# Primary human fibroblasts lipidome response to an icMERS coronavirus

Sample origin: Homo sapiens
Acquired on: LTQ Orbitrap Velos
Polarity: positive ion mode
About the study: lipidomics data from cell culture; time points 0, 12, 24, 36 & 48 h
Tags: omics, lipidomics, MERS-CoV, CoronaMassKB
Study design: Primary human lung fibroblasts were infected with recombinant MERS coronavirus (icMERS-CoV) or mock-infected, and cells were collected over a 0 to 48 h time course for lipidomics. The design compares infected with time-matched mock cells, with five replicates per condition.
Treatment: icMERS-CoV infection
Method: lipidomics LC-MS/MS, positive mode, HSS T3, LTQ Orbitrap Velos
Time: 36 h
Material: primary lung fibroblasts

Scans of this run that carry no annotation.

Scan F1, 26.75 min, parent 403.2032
peak_list <- data.frame(mz = c(163.154, 177.119, 213.243, 259.117, 273.260, 277.298, 283.333, 284.292, 291.229, 319.396, 323.163, 328.213, 329.276, 343.354, 345.333, 347.215, 347.973, 349.045, 359.051, 367.261, 384.785, 386.362),
  intensity = c(5, 5, 7, 4, 8, 9, 37, 6, 5, 6, 9, 7, 40, 10, 7, 100, 6, 4, 11, 5, 7, 8))

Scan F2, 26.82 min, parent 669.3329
peak_list <- data.frame(mz = c(181.026, 227.045, 245.094, 283.109, 301.156, 313.120, 353.187, 369.182, 383.196, 501.143, 557.206, 613.268, 637.311, 669.331),
  intensity = c(14, 2, 3, 4, 15, 11, 1, 79, 2, 6, 42, 100, 2, 36))

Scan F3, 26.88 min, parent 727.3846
peak_list <- data.frame(mz = c(322.932, 367.376, 453.464, 511.556, 538.595, 601.534, 611.372, 629.967, 642.091, 651.693, 664.403, 666.211, 667.855, 668.655, 669.471, 683.507, 697.472, 698.457, 703.379, 708.947, 709.720, 710.777),
  intensity = c(11, 11, 15, 15, 10, 12, 9, 17, 26, 11, 15, 13, 33, 33, 20, 16, 12, 18, 9, 29, 25, 100))

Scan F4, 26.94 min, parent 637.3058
peak_list <- data.frame(mz = c(307.097, 333.836, 337.145, 341.333, 353.282, 355.972, 393.090, 464.413, 469.165, 472.201, 502.865, 525.352, 552.238, 576.166, 579.453, 580.705, 581.342, 618.529, 619.558, 620.818, 628.960, 629.560),
  intensity = c(3, 5, 8, 9, 6, 8, 19, 4, 3, 3, 12, 10, 3, 5, 3, 6, 100, 3, 7, 7, 98, 15))

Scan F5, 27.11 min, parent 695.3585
peak_list <- data.frame(mz = c(183.991, 385.376, 473.351, 533.574, 566.366, 581.390, 593.626, 594.512, 595.590, 596.630, 610.412, 611.202, 613.370, 632.634, 633.693, 635.802, 637.591, 639.565, 641.439, 677.557, 678.670, 686.736),
  intensity = c(9, 8, 12, 8, 8, 7, 15, 100, 33, 26, 17, 8, 7, 9, 10, 10, 10, 18, 9, 44, 14, 12))

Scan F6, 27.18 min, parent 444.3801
peak_list <- data.frame(mz = c(95.005, 166.191, 176.997, 188.169, 221.135, 223.265, 224.214, 267.196, 269.282, 311.249, 318.290, 342.266, 359.362, 365.257, 373.241, 381.364, 385.460, 388.476, 399.403, 415.356, 429.275, 435.461),
  intensity = c(25, 27, 69, 94, 27, 71, 76, 31, 29, 30, 95, 58, 32, 48, 36, 100, 66, 55, 98, 31, 67, 38))

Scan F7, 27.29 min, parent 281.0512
peak_list <- data.frame(mz = c(83.090, 85.056, 97.100, 109.148, 113.134, 133.130, 137.161, 138.083, 139.078, 147.111, 150.831, 179.117, 181.124, 207.144, 211.233, 222.231, 223.183, 224.835, 253.210, 262.321, 263.204, 264.201),
  intensity = c(10, 6, 5, 17, 5, 5, 6, 7, 10, 7, 7, 7, 5, 18, 5, 10, 13, 14, 8, 11, 100, 9))

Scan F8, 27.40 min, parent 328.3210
peak_list <- data.frame(mz = c(95.085, 97.101, 98.984, 102.076, 109.101, 111.117, 123.117, 125.132, 226.886, 238.921, 254.284, 267.268, 272.268, 296.295, 310.310, 310.345, 311.294, 320.713, 324.024, 328.318),
  intensity = c(10, 16, 5, 3, 7, 11, 5, 4, 13, 3, 11, 25, 7, 6, 36, 8, 31, 3, 3, 100))

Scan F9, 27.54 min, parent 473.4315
peak_list <- data.frame(mz = c(189.158, 193.139, 198.120, 225.208, 244.141, 347.262, 351.395, 354.651, 361.378, 383.267, 413.333, 415.080, 416.200, 417.303, 427.455, 428.299, 438.380, 442.729, 443.400, 453.683, 455.499, 456.296),
  intensity = c(11, 15, 9, 14, 20, 17, 12, 18, 11, 10, 32, 17, 10, 91, 11, 20, 9, 13, 10, 17, 100, 31))

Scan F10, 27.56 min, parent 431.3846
peak_list <- data.frame(mz = c(95.085, 98.984, 132.081, 133.086, 141.142, 163.974, 166.050, 169.875, 178.086, 183.162, 205.005, 210.951, 235.173, 311.294, 312.298, 313.301, 431.391),
  intensity = c(5, 16, 21, 9, 4, 4, 7, 3, 16, 3, 3, 5, 4, 54, 100, 54, 36))

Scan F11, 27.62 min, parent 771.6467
peak_list <- data.frame(mz = c(184.104, 184.988, 227.073, 228.256, 349.230, 380.099, 386.290, 507.590, 600.590, 609.498, 668.325, 673.272, 686.255, 695.737, 708.668, 711.815, 712.636, 713.542, 726.758, 727.585, 740.811, 753.984),
  intensity = c(12, 9, 9, 14, 9, 10, 15, 14, 16, 17, 12, 13, 40, 20, 14, 14, 100, 23, 8, 21, 21, 24))

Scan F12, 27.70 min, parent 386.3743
peak_list <- data.frame(mz = c(123.025, 129.953, 131.036, 176.073, 181.124, 217.126, 232.171, 238.076, 250.181, 256.242, 273.166, 317.929, 323.360, 326.219, 328.240, 330.379, 341.376, 345.405, 351.395, 352.399, 369.389, 378.002),
  intensity = c(7, 7, 7, 4, 8, 14, 8, 4, 10, 9, 6, 6, 4, 40, 8, 7, 5, 8, 19, 11, 100, 12))

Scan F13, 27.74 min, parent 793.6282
peak_list <- data.frame(mz = c(221.205, 250.254, 266.175, 362.343, 385.121, 408.387, 465.481, 505.838, 532.667, 606.780, 608.593, 619.785, 678.375, 708.750, 717.716, 730.933, 733.470, 734.755, 735.744, 757.555, 758.936, 775.620),
  intensity = c(22, 22, 10, 15, 7, 100, 15, 10, 12, 7, 21, 14, 7, 14, 11, 8, 7, 10, 26, 17, 9, 32))

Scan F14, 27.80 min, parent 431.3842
peak_list <- data.frame(mz = c(90.951, 93.069, 95.086, 97.100, 98.984, 107.085, 109.102, 121.101, 121.847, 123.115, 136.160, 147.021, 175.148, 193.158, 208.952, 228.194, 251.766, 281.215, 311.294, 312.298, 343.017),
  intensity = c(1, 1, 4, 3, 9, 2, 2, 2, 1, 2, 1, 1, 5, 2, 2, 2, 1, 1, 100, 40, 2))

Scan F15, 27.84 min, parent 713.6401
peak_list <- data.frame(mz = c(269.020, 402.309, 409.467, 445.320, 518.533, 550.775, 566.666, 580.637, 610.777, 623.757, 624.628, 628.305, 652.498, 653.693, 654.629, 655.680, 656.544, 657.556, 679.376, 682.547, 695.688, 696.679),
  intensity = c(19, 36, 30, 38, 19, 23, 18, 20, 22, 19, 22, 21, 29, 31, 30, 48, 23, 47, 18, 22, 100, 31))

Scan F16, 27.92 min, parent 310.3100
peak_list <- data.frame(mz = c(96.071, 106.994, 111.006, 123.075, 128.032, 128.964, 134.981, 137.942, 152.106, 156.033, 165.156, 166.792, 184.125, 205.889, 223.243, 226.198, 253.309, 261.189, 266.842, 268.308, 274.288, 292.306),
  intensity = c(4, 6, 11, 12, 4, 4, 7, 6, 10, 4, 7, 5, 6, 6, 6, 11, 4, 4, 5, 8, 11, 100))

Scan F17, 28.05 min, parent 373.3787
peak_list <- data.frame(mz = c(137.073, 149.131, 208.146, 283.265, 284.266, 290.116, 373.383),
  intensity = c(22, 30, 22, 23, 61, 23, 100))

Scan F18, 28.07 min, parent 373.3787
peak_list <- data.frame(mz = c(111.038, 163.167, 229.279, 243.147, 247.131, 257.252, 260.271, 271.184, 277.196, 283.210, 284.152, 285.049, 296.295, 300.139, 311.349, 315.298, 328.374, 329.933, 333.265, 337.256, 356.435, 357.111),
  intensity = c(21, 28, 27, 22, 23, 24, 37, 38, 23, 84, 49, 84, 25, 19, 30, 52, 30, 33, 29, 35, 71, 100))

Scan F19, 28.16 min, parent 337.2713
peak_list <- data.frame(mz = c(82.117, 95.046, 123.135, 137.033, 153.163, 165.081, 166.169, 189.154, 193.199, 205.110, 207.111, 213.246, 259.271, 267.321, 277.130, 279.164, 281.189, 295.316, 301.338, 306.308, 307.268, 320.349),
  intensity = c(7, 11, 15, 11, 8, 10, 7, 7, 5, 7, 7, 9, 13, 12, 8, 5, 10, 6, 28, 12, 100, 6))

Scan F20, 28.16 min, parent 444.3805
peak_list <- data.frame(mz = c(105.865, 128.953, 164.970, 205.122, 206.152, 224.139, 230.865, 269.839, 285.049, 311.294, 317.986, 323.100, 359.252, 373.739, 382.346, 427.341, 431.081),
  intensity = c(15, 19, 16, 26, 19, 31, 15, 19, 19, 100, 16, 15, 35, 17, 17, 50, 14))

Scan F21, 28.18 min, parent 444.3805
peak_list <- data.frame(mz = c(205.123, 223.237, 224.120, 311.367, 328.294, 341.268, 355.390, 359.265, 362.336, 381.354, 384.314, 386.360, 388.327, 399.422, 400.458, 401.386, 408.340, 426.254, 427.330, 429.154, 433.777, 435.672),
  intensity = c(18, 66, 21, 35, 19, 16, 31, 56, 16, 11, 27, 18, 23, 26, 12, 21, 13, 47, 100, 58, 14, 13))

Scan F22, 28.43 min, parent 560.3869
peak_list <- data.frame(mz = c(232.899, 235.192, 326.271, 375.402, 397.318, 413.387, 421.326, 429.116, 443.417, 448.537, 475.435, 497.420, 499.369, 500.457, 505.239, 515.274, 516.285, 517.102, 525.519, 541.554, 542.620, 543.481),
  intensity = c(13, 11, 10, 9, 9, 19, 17, 34, 21, 13, 29, 36, 15, 39, 11, 42, 15, 10, 20, 13, 80, 100))

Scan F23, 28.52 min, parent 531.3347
peak_list <- data.frame(mz = c(313.199, 364.345, 373.251, 375.336, 403.257, 411.280, 419.469, 428.335, 446.413, 455.297, 468.483, 471.270, 472.455, 473.674, 475.503, 486.534, 488.276, 491.376, 495.959, 512.980, 514.678, 522.583),
  intensity = c(18, 19, 19, 23, 35, 26, 33, 20, 100, 81, 62, 65, 80, 32, 20, 83, 21, 19, 30, 68, 80, 62))

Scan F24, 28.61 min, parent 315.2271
peak_list <- data.frame(mz = c(95.081, 117.091, 147.108, 153.124, 155.139, 159.162, 193.152, 205.141, 212.239, 217.259, 226.203, 229.124, 231.203, 233.257, 241.249, 247.263, 269.091, 270.250, 274.024, 283.265, 297.367, 298.285),
  intensity = c(7, 65, 9, 5, 11, 14, 13, 5, 4, 11, 4, 6, 13, 6, 22, 12, 28, 10, 6, 6, 100, 23))

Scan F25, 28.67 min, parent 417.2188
peak_list <- data.frame(mz = c(167.973, 191.193, 273.155, 277.165, 295.255, 297.171, 307.106, 315.284, 319.300, 343.272, 357.364, 358.230, 359.247, 361.165, 363.304, 369.216, 371.355, 372.650, 375.184, 376.287, 398.487, 399.344),
  intensity = c(2, 2, 2, 2, 3, 4, 3, 4, 5, 5, 2, 2, 5, 100, 15, 2, 7, 5, 13, 6, 3, 24))

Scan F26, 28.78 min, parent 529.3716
peak_list <- data.frame(mz = c(193.141, 224.279, 287.246, 314.274, 357.219, 385.844, 399.364, 417.364, 424.403, 425.392, 467.179, 469.338, 471.392, 473.397, 493.524, 494.517, 497.457, 511.443, 512.441, 515.042, 520.478, 521.363),
  intensity = c(17, 16, 14, 14, 14, 22, 15, 15, 16, 21, 14, 34, 58, 15, 18, 27, 21, 100, 42, 14, 55, 85))

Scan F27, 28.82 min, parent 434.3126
peak_list <- data.frame(mz = c(113.012, 149.120, 177.136, 237.140, 276.150, 292.266, 321.060, 322.138, 322.986, 347.046, 349.050, 357.229, 374.180, 375.295, 376.387, 377.382, 378.457, 385.185, 389.378, 393.359, 416.494, 417.379),
  intensity = c(16, 11, 14, 60, 22, 11, 18, 15, 49, 15, 16, 13, 33, 12, 30, 11, 21, 75, 18, 14, 100, 72))

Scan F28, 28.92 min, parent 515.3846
peak_list <- data.frame(mz = c(283.180, 329.252, 342.950, 384.429, 403.440, 413.232, 414.381, 427.310, 430.379, 455.439, 456.488, 457.332, 458.356, 459.424, 469.466, 479.548, 480.560, 483.453, 487.463, 498.498, 499.520, 507.510),
  intensity = c(20, 36, 21, 37, 26, 66, 21, 36, 21, 54, 49, 33, 19, 83, 18, 56, 39, 17, 17, 100, 33, 76))

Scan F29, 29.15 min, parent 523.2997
peak_list <- data.frame(mz = c(114.981, 116.952, 167.108, 193.057, 207.135, 221.082, 233.149, 247.128, 297.159, 309.173, 311.173, 323.273, 325.202, 401.212, 445.333, 463.479, 505.397),
  intensity = c(2, 16, 1, 14, 2, 15, 2, 2, 3, 9, 1, 3, 51, 100, 3, 2, 10))

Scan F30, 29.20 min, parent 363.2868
peak_list <- data.frame(mz = c(88.961, 112.863, 123.066, 149.057, 177.041, 195.169, 209.112, 233.236, 237.157, 247.149, 257.272, 261.303, 264.944, 275.331, 289.145, 305.265, 307.285, 319.370, 331.294, 333.387, 345.340, 346.319),
  intensity = c(10, 15, 10, 18, 21, 52, 10, 12, 11, 68, 8, 9, 8, 15, 9, 8, 20, 13, 8, 7, 100, 13))

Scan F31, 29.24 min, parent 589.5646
peak_list <- data.frame(mz = c(139.064, 306.220, 407.206, 458.175, 485.421, 495.926, 501.595, 502.757, 504.316, 508.568, 525.551, 529.703, 530.443, 531.406, 533.934, 543.594, 545.475, 548.683, 553.615, 571.542, 572.505, 573.609),
  intensity = c(3, 100, 3, 3, 3, 4, 3, 18, 4, 4, 3, 5, 3, 6, 4, 3, 3, 3, 2, 20, 12, 7))

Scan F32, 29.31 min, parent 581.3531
peak_list <- data.frame(mz = c(239.206, 449.417, 460.357, 493.582, 496.426, 499.966, 508.422, 518.578, 519.722, 521.555, 523.513, 525.344, 535.473, 536.603, 537.447, 545.259, 546.908, 549.401, 562.422, 563.468, 564.568, 565.372),
  intensity = c(11, 16, 15, 20, 14, 10, 11, 11, 10, 42, 18, 64, 15, 22, 15, 14, 12, 10, 43, 100, 44, 17))

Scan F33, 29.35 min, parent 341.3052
peak_list <- data.frame(mz = c(81.046, 85.096, 95.047, 109.079, 111.122, 113.142, 123.088, 125.119, 139.080, 153.154, 165.114, 179.229, 201.143, 215.181, 243.045, 247.167, 249.275, 267.257, 281.181, 285.276, 298.759, 305.334),
  intensity = c(15, 9, 23, 18, 16, 2, 15, 7, 4, 3, 7, 5, 3, 2, 6, 2, 18, 90, 3, 100, 2, 8))

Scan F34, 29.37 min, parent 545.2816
peak_list <- data.frame(mz = c(321.163, 363.268, 429.354, 433.385, 449.463, 453.364, 457.519, 463.461, 471.306, 485.361, 487.557, 489.374, 499.532, 500.475, 501.272, 509.009, 510.523, 524.983, 526.968, 527.768, 528.771, 536.411),
  intensity = c(8, 20, 7, 9, 9, 8, 7, 16, 21, 54, 10, 17, 11, 10, 17, 7, 9, 7, 20, 100, 15, 27))

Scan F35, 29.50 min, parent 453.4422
peak_list <- data.frame(mz = c(139.016, 191.081, 205.191, 239.264, 245.167, 309.231, 327.109, 336.083, 342.378, 369.228, 371.418, 383.293, 393.745, 395.064, 397.313, 408.314, 409.286, 411.395, 417.428, 418.479, 435.434, 436.436),
  intensity = c(3, 2, 2, 3, 2, 2, 6, 4, 2, 8, 3, 2, 11, 3, 2, 2, 3, 4, 5, 3, 100, 23))

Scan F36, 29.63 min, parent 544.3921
peak_list <- data.frame(mz = c(141.033, 318.350, 381.446, 382.262, 409.985, 430.260, 445.494, 457.504, 459.146, 465.485, 470.395, 481.549, 484.400, 485.377, 488.379, 498.365, 499.417, 503.700, 509.390, 526.552, 527.395, 533.401),
  intensity = c(10, 11, 11, 11, 11, 11, 11, 40, 13, 11, 13, 15, 17, 21, 20, 18, 21, 10, 52, 49, 100, 21))

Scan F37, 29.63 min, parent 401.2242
peak_list <- data.frame(mz = c(283.264, 289.098, 311.294, 312.298, 313.301, 345.161, 346.164, 401.224),
  intensity = c(3, 1, 10, 19, 3, 25, 12, 100))

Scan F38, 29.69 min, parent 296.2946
peak_list <- data.frame(mz = c(81.064, 83.115, 84.092, 97.041, 111.065, 121.977, 125.123, 139.131, 142.085, 151.151, 156.127, 167.081, 170.116, 184.079, 198.195, 212.197, 226.235, 236.195, 240.215, 251.231, 254.255, 280.270),
  intensity = c(8, 14, 13, 42, 20, 8, 36, 25, 12, 11, 19, 15, 36, 41, 58, 49, 100, 24, 25, 14, 21, 8))

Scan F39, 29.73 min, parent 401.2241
peak_list <- data.frame(mz = c(289.099, 311.294, 312.298, 345.161, 401.224),
  intensity = c(1, 64, 16, 23, 100))

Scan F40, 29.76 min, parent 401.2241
peak_list <- data.frame(mz = c(193.070, 311.344, 312.350, 345.235, 346.265, 383.381, 384.369, 393.083),
  intensity = c(2, 100, 26, 25, 2, 4, 2, 1))

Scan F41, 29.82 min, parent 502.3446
peak_list <- data.frame(mz = c(313.297, 355.403, 417.207, 441.443, 444.360, 457.315, 459.360, 467.387, 484.417, 485.404),
  intensity = c(2, 1, 2, 1, 1, 100, 5, 13, 4, 11))

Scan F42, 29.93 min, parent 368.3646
peak_list <- data.frame(mz = c(97.107, 123.038, 126.081, 137.086, 139.145, 206.142, 226.250, 248.168, 253.233, 278.849, 283.135, 284.315, 298.244, 308.325, 310.253, 323.664, 326.206, 335.354, 340.409, 341.411, 350.361, 351.272),
  intensity = c(2, 3, 2, 2, 3, 2, 2, 2, 2, 3, 2, 11, 2, 10, 3, 3, 10, 2, 100, 10, 40, 8))

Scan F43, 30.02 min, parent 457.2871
peak_list <- data.frame(mz = c(149.018, 195.217, 223.127, 237.176, 247.193, 295.266, 323.315, 327.281, 331.267, 372.165, 383.268, 387.427, 397.320, 398.452, 399.353, 401.284, 415.492, 427.440, 439.448, 440.473, 441.527, 448.939),
  intensity = c(2, 2, 2, 3, 2, 2, 2, 2, 14, 2, 6, 2, 8, 3, 3, 100, 2, 3, 20, 9, 2, 4))

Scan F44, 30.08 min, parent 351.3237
peak_list <- data.frame(mz = c(95.128, 109.095, 123.140, 137.145, 141.051, 154.971, 165.179, 167.179, 179.195, 189.223, 193.185, 225.148, 235.211, 249.248, 275.178, 293.151, 295.339, 305.381, 309.322, 319.393, 321.105, 333.289),
  intensity = c(8, 6, 13, 8, 10, 15, 16, 8, 7, 9, 7, 12, 10, 6, 8, 7, 7, 6, 13, 5, 7, 100))

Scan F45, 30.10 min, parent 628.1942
peak_list <- data.frame(mz = c(184.035, 206.974, 223.121, 354.970, 371.118, 383.203, 415.330, 439.505, 445.042, 453.370, 514.337, 543.027, 554.416, 565.485, 568.388, 569.378, 583.938, 592.565, 593.289, 609.602, 610.523, 611.496),
  intensity = c(10, 10, 16, 13, 35, 36, 29, 15, 9, 20, 9, 19, 20, 21, 22, 9, 21, 15, 11, 31, 50, 100))

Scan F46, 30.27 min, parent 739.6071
peak_list <- data.frame(mz = c(399.451, 405.371, 419.414, 451.371, 471.290, 483.334, 525.531, 599.858, 608.873, 631.283, 641.705, 654.706, 655.438, 663.585, 665.217, 665.911, 672.595, 680.391, 692.393, 695.572, 721.750, 722.529),
  intensity = c(70, 20, 20, 20, 22, 27, 25, 20, 22, 29, 20, 36, 23, 59, 42, 100, 35, 60, 21, 29, 86, 33))

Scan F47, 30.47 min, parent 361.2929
peak_list <- data.frame(mz = c(109.067, 115.051, 135.110, 149.125, 168.208, 187.161, 188.174, 200.089, 215.265, 216.244, 221.242, 224.250, 235.273, 259.288, 262.301, 266.303, 270.053, 274.317, 284.351, 312.375, 343.378, 344.329),
  intensity = c(7, 5, 7, 13, 5, 9, 8, 6, 6, 14, 8, 8, 5, 7, 5, 6, 16, 5, 10, 33, 100, 50))

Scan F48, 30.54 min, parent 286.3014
peak_list <- data.frame(mz = c(85.096, 89.042, 101.963, 103.086, 104.106, 132.076, 135.177, 153.140, 167.218, 173.210, 188.225, 197.188, 202.137, 206.173, 210.217, 226.288, 230.292, 244.218, 245.128, 248.273, 268.189, 269.285),
  intensity = c(41, 52, 21, 52, 19, 33, 23, 18, 19, 41, 43, 16, 20, 32, 22, 19, 32, 98, 18, 21, 79, 100))

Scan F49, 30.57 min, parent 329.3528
peak_list <- data.frame(mz = c(95.006, 98.984, 123.118, 128.956, 144.170, 149.959, 174.992, 209.098, 218.797, 218.808, 226.885, 253.092, 255.120, 268.187, 268.263, 311.314),
  intensity = c(8, 100, 8, 8, 7, 8, 10, 12, 6, 6, 24, 6, 15, 7, 20, 13))

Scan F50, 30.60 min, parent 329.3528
peak_list <- data.frame(mz = c(109.132, 139.054, 175.142, 177.061, 203.172, 209.202, 217.175, 229.260, 245.172, 251.105, 253.093, 255.152, 268.318, 269.224, 273.195, 288.299, 293.157, 301.313, 302.914, 311.232, 312.309, 313.034),
  intensity = c(7, 10, 15, 8, 5, 9, 7, 8, 5, 62, 100, 11, 25, 18, 23, 6, 6, 7, 5, 31, 18, 9))

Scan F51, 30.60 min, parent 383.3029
peak_list <- data.frame(mz = c(99.080, 104.982, 108.112, 111.973, 142.958, 229.920, 327.079, 341.236, 354.372, 355.376, 383.303),
  intensity = c(1, 1, 1, 1, 1, 1, 1, 1, 2, 4, 100))

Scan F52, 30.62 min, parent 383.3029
peak_list <- data.frame(mz = c(99.113, 110.966, 155.094, 163.093, 194.192, 211.227, 228.200, 235.260, 253.245, 257.297, 261.189, 284.879, 309.366, 319.347, 323.362, 324.380, 327.229, 337.291, 340.665, 355.438, 365.434, 366.388),
  intensity = c(6, 4, 13, 9, 5, 9, 12, 11, 4, 8, 6, 9, 6, 4, 36, 8, 5, 5, 5, 34, 100, 26))

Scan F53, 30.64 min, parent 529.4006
peak_list <- data.frame(mz = c(267.083, 269.193, 339.394, 389.350, 411.469, 445.505, 454.475, 455.828, 456.531, 469.244, 470.665, 472.441, 473.326, 483.452, 493.555, 494.655, 497.539, 499.358, 511.584, 512.439, 513.494, 514.683),
  intensity = c(22, 24, 14, 22, 13, 18, 12, 30, 22, 95, 17, 21, 20, 46, 17, 26, 13, 47, 100, 61, 30, 14))

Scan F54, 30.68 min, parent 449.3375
peak_list <- data.frame(mz = c(123.149, 195.106, 205.203, 239.103, 319.270, 337.290, 347.372, 349.415, 386.786, 391.406, 393.382, 395.438, 403.355, 404.348, 405.332, 407.406, 413.449, 420.388, 431.507, 432.451, 433.351, 440.904),
  intensity = c(5, 3, 4, 4, 4, 4, 4, 10, 4, 9, 37, 5, 13, 5, 5, 8, 13, 3, 100, 5, 5, 3))

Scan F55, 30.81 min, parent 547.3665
peak_list <- data.frame(mz = c(132.912, 184.153, 217.249, 227.198, 297.368, 335.301, 338.359, 361.375, 380.261, 428.400, 433.299, 462.440, 480.927, 485.564, 487.481, 488.488, 501.584, 511.475, 512.557, 528.754, 529.589, 530.502),
  intensity = c(9, 7, 11, 6, 7, 7, 13, 6, 10, 18, 8, 6, 10, 15, 40, 22, 9, 16, 11, 27, 100, 28))

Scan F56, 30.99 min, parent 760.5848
peak_list <- data.frame(mz = c(184.022, 281.016, 322.096, 431.261, 459.557, 496.126, 505.158, 506.341, 546.728, 547.575, 568.698, 569.498, 575.692, 581.666, 671.518, 673.580, 675.403, 678.432, 702.711, 729.759, 742.657, 743.692),
  intensity = c(100, 2, 2, 2, 3, 2, 3, 2, 2, 2, 4, 3, 10, 2, 2, 2, 4, 2, 15, 2, 7, 10))

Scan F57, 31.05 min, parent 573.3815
peak_list <- data.frame(mz = c(289.242, 317.079, 383.262, 384.289, 427.346, 428.469, 447.473, 459.519, 485.728, 488.306, 496.657, 497.529, 510.445, 512.938, 513.581, 514.271, 515.425, 530.098, 554.823, 555.576, 556.695, 564.685),
  intensity = c(32, 28, 51, 25, 28, 28, 52, 28, 26, 27, 36, 22, 34, 26, 33, 25, 91, 21, 100, 93, 49, 30))

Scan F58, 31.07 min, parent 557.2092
peak_list <- data.frame(mz = c(109.148, 183.089, 207.261, 223.185, 311.342, 340.045, 371.402, 444.086, 481.524, 493.533, 494.571, 497.324, 512.316, 521.355, 522.575, 538.466, 539.666, 540.308, 541.104, 545.777, 548.392, 549.111),
  intensity = c(2, 25, 1, 1, 5, 25, 3, 1, 1, 3, 2, 3, 2, 2, 2, 10, 74, 100, 2, 1, 3, 6))

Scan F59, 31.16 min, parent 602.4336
peak_list <- data.frame(mz = c(222.114, 281.087, 354.936, 403.432, 414.345, 459.417, 474.440, 513.481, 515.425, 517.476, 543.340, 544.580, 546.486, 555.467, 557.867, 558.941, 566.348, 567.417, 583.908, 584.591, 585.629, 593.459),
  intensity = c(16, 13, 13, 13, 13, 25, 22, 22, 100, 18, 14, 16, 14, 46, 14, 37, 24, 20, 27, 89, 79, 32))

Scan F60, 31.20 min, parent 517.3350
peak_list <- data.frame(mz = c(347.140, 348.144, 349.147, 403.203, 404.206, 405.209, 443.262, 460.269, 461.272, 517.333),
  intensity = c(3, 12, 13, 9, 57, 100, 2, 15, 54, 8))
